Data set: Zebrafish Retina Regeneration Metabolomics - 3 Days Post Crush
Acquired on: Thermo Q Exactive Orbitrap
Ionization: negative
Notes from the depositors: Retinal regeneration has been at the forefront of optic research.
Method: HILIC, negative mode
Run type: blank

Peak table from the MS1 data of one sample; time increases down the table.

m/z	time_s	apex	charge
421.845	370	3.0e4	-
399.889	370	2.6e4	-
434.809	370	2.5e4	-
391.908	371	4.7e4	-
257.877	371	2.5e4	-
254.882	371	2.2e4	-
188.951	372	4.2e4	-
386.873	372	3.7e4	-
315.927	372	3.3e4	-
179.092	372	2.3e4	-
192.932	372	2.3e4	-
357.907	372	2.2e4	-
233.930	373	1.4e5	-
426.125	373	1.3e5	-
459.045	373	1.3e5	-
115.002	373	8.3e4	-
212.915	373	5.5e4	-
186.933	373	3.9e4	-
348.866	373	2.3e4	-
276.887	373	2.3e4	-
311.169	374	3.3e4	-
159.891	374	3.2e4	-
116.963	374	2.5e4	-
197.902	374	2.3e4	-
368.862	374	2.1e4	-
280.927	375	5.4e4	-
190.948	375	3.1e4	-
249.942	375	2.4e4	-
205.947	375	2.2e4	-
180.899	376	5.9e4	-
136.909	376	3.6e4	-
218.959	376	2.8e4	-
479.843	376	2.6e4	-
231.925	376	2.5e4	-
335.848	379	4.3e4	-
136.862	379	3.8e4	-
194.910	380	3.5e4	-
325.184	380	3.2e4	-
134.949	380	2.5e4	-
130.050	381	2.9e4	-
161.045	381	2.5e4	-
238.915	381	2.2e4	-
102.947	382	9.0e4	-
196.072	382	6.7e4	-
203.936	382	3.1e4	-
408.823	382	2.3e4	-
156.894	382	2.1e4	-
334.850	383	3.6e4	-
136.000	383	2.7e4	-
118.029	383	2.6e4	-
100.925	383	2.5e4	-
276.878	385	2.7e4	-
150.939	385	2.6e4	-
276.927	385	2.4e4	-
168.029	385	2.4e4	-
221.958	385	2.2e4	-
188.951	386	4.5e4	-
91.005	386	3.3e4	-
91.029	386	2.9e4	-
317.880	386	2.4e4	-
381.873	386	2.3e4	-
71.012	386	1.8e4	-
147.938	387	4.2e4	-
159.892	387	2.3e4	-
141.019	387	2.2e4	-
411.856	388	6.2e4	-
425.837	388	2.8e4	-
318.848	388	2.1e4	-
274.883	389	5.7e4	-
123.945	389	3.1e4	-
153.030	389	2.0e4	-
172.002	389	2.0e4	-
78.958	389	1.8e4	-
213.015	390	1.0e5	-
339.868	390	4.0e4	-
453.861	390	3.8e4	-
133.040	390	2.3e4	-
187.133	390	2.1e4	-
214.859	390	2.1e4	-
191.931	391	5.3e4	-
387.870	391	2.8e4	-
220.967	391	2.5e4	-
417.845	391	2.4e4	-
215.014	391	2.3e4	-
402.837	391	2.2e4	-
144.019	391	2.1e4	-
90.922	391	1.9e4	-
346.917	391	1.9e4	-
252.884	392	2.8e4	-
218.960	392	2.4e4	-
262.990	393	1.4e5	-
188.932	393	1.0e5	-
154.995	393	1.9e4	-
342.836	394	3.9e4	-
217.924	394	2.9e4	-
173.045	394	2.4e4	-
199.133	394	2.0e4	-
134.864	395	8.7e4	-
103.919	395	6.5e4	-
134.865	395	6.4e4	-
188.950	395	4.3e4	-
212.928	395	3.6e4	-
276.887	395	1.9e4	-
196.921	396	4.0e4	-
410.907	396	2.9e4	-
215.015	396	2.8e4	-
135.030	396	2.3e4	-
422.790	396	2.0e4	-
94.925	397	2.8e4	-
181.991	397	2.1e4	-
340.835	398	3.2e4	-
139.907	398	2.8e4	-
194.909	398	2.4e4	-
414.819	399	2.9e4	-
102.018	399	2.1e4	-
150.933	401	3.5e4	-
164.101	401	2.8e4	-
150.939	401	2.7e4	-
340.967	401	2.2e4	-
238.915	401	2.1e4	-
205.947	401	1.7e4	-
132.867	402	1.3e5	-
225.061	402	6.1e4	-
110.984	402	4.3e4	-
176.894	402	2.7e4	-
161.045	402	2.5e4	-
376.920	402	2.1e4	-
136.862	403	3.9e4	-
400.857	403	2.5e4	-
136.014	403	2.0e4	-
174.946	403	1.8e4	-
126.018	404	2.2e4	-
100.925	404	2.0e4	-
115.922	404	2.0e4	-
364.928	404	1.8e4	-
390.842	404	1.7e4	-
136.935	405	2.0e4	-
116.963	406	2.3e4	-
147.019	407	6.6e4	-
145.061	407	2.5e4	-
207.931	407	2.2e4	-
218.959	407	2.1e4	-
215.876	407	1.8e4	-
173.003	407	1.8e4	-
194.900	408	2.7e4	-
187.060	408	2.7e4	-
141.019	408	2.4e4	-
159.893	409	2.5e4	-
188.031	409	1.9e4	-
379.884	410	3.8e4	-
121.943	410	2.9e4	-
131.035	410	2.1e4	-
213.071	411	1.9e4	-
392.838	412	5.3e4	-
139.907	412	2.8e4	-
197.963	412	2.0e4	-
344.915	412	2.0e4	-
82.971	412	1.8e4	-
104.034	413	4.0e4	-
248.974	413	2.2e4	-
276.927	413	2.0e4	-
345.834	414	2.2e4	-
179.071	414	2.2e4	-
306.823	415	2.7e4	-
137.090	416	2.9e4	-
141.019	416	2.3e4	-
160.051	416	2.2e4	-
173.045	416	2.0e4	-
153.018	416	1.7e4	-
310.931	417	2.6e4	-
175.959	417	2.3e4	-
71.012	417	1.8e4	-
144.019	418	2.5e4	-
212.928	418	2.5e4	-
99.044	418	2.5e4	-
206.905	418	2.3e4	-
136.000	418	2.1e4	-
223.908	419	1.2e5	-
388.842	419	5.0e4	-
147.941	419	3.6e4	-
406.853	419	2.6e4	-
193.932	419	2.3e4	-
120.056	419	1.9e4	-
201.113	419	1.6e4	-
188.951	420	4.3e4	-
147.920	420	2.3e4	-
438.856	420	2.0e4	-
241.910	420	1.8e4	-
171.946	421	1.3e5	-
320.886	421	2.2e4	-
213.071	421	2.0e4	-
163.025	423	6.5e4	-
158.974	423	2.4e4	-
144.942	424	8.8e4	-
411.821	424	7.3e4	-
389.839	424	7.0e4	-
183.897	424	5.1e4	-
410.823	424	3.5e4	-
91.029	424	2.9e4	-
238.915	424	2.7e4	-
